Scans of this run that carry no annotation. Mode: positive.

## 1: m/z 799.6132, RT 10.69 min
M (10-30%): m/z 781.8983 541.6741 496.6828 321.0364 281.2959 232.1813 227.0757 184.9898
S (30-70%): m/z 797.8478 796.9924 796.8694 795.9755 627.8143
Vs (70-100%): m/z 195.1098

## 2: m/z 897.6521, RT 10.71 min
M (10-30%): m/z 481.8194
S (30-70%): m/z 896.0654 879.9619 796.8308 795.8382 783.8510 767.7863 669.6771 639.8465 482.8081 287.1454 271.1351 227.0801
Vs (70-100%): m/z 480.8202

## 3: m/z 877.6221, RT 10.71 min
M (10-30%): m/z 876.0245 809.9722 745.8937 621.5780 553.6019 231.2083
S (30-70%): m/z 857.9733 843.9796 842.9807 841.9838 681.7943 616.8433 615.8362
Vs (70-100%): m/z 583.5710

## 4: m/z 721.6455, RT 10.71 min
S (30-70%): m/z 717.9510 653.7673 603.7228 585.7708 297.1923 269.2936 253.0053 156.1198 95.1327
Vs (70-100%): m/z 719.9617 657.7894 495.6719 412.4969 159.0510

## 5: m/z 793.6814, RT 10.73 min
M (10-30%): m/z 791.0604 663.8945 508.8564 470.5502 441.5357 390.0726 377.0942 329.3208 227.0735 185.1412 171.0900
S (30-70%): m/z 537.6000 497.5808
Vs (70-100%): m/z 791.9677

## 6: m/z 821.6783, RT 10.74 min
M (10-30%): m/z 819.9307 775.8438 682.8300 639.6743 614.7634 565.6085 511.5185 495.5584 347.3635 265.3231 227.0803
S (30-70%): m/z 820.0204 695.7410
Vs (70-100%): m/z 199.0836

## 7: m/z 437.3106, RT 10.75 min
S (30-70%): m/z 435.5148 287.1685 273.2082 253.0078 230.7999 216.1929 182.0905 162.1033 133.0542
Vs (70-100%): m/z 434.5276 373.3885 321.0406 199.0442

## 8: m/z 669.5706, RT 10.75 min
M (10-30%): m/z 667.6846 442.3778 257.2881 250.2462 243.1511 203.1127 103.1081 95.1144
S (30-70%): m/z 667.5980 666.6818 470.4142 441.3684 285.3181
Vs (70-100%): m/z 469.4063

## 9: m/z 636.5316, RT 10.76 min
M (10-30%): m/z 634.9185 633.3480 593.5895 593.4866 396.3299 363.0274 182.9467 160.0054
S (30-70%): m/z 569.4669 431.0345 227.0119
Vs (70-100%): m/z 634.6483 634.5964 633.6423

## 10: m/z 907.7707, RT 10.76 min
M (10-30%): m/z 905.5853 904.9703 904.8196 658.5298 584.4153 583.4163 499.0575 472.4199 363.0276 227.0134 155.1534
S (30-70%): m/z 522.7377 494.7037
Vs (70-100%): m/z 905.7502

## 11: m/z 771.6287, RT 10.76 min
M (10-30%): m/z 769.7825 769.6213 635.0666 520.4396 499.0471 494.4277 236.1924 235.2757
S (30-70%): m/z 768.7319 636.6104 519.4319 431.0353 227.0139
Vs (70-100%): m/z 493.4149

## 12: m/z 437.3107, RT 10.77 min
S (30-70%): m/z 435.3435 316.6975 301.2559 233.1343
Vs (70-100%): m/z 435.4686 409.2453 406.8330 315.1798 252.9464 241.2388 213.1273 187.0670 184.9632 161.0242

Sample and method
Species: Cyanobacteria
MS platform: maXis
Study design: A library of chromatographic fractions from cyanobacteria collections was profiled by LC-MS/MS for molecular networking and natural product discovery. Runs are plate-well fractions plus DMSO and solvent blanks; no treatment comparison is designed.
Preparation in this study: Cyanobacterial extracts fractionated in 96-well plates, analyzed by LC-ESI-qToF MS/MS on a maXis instrument.
Sample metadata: method: LC-ESI-qToF MS/MS, maXis
Study: Cyanobacteria
Accession: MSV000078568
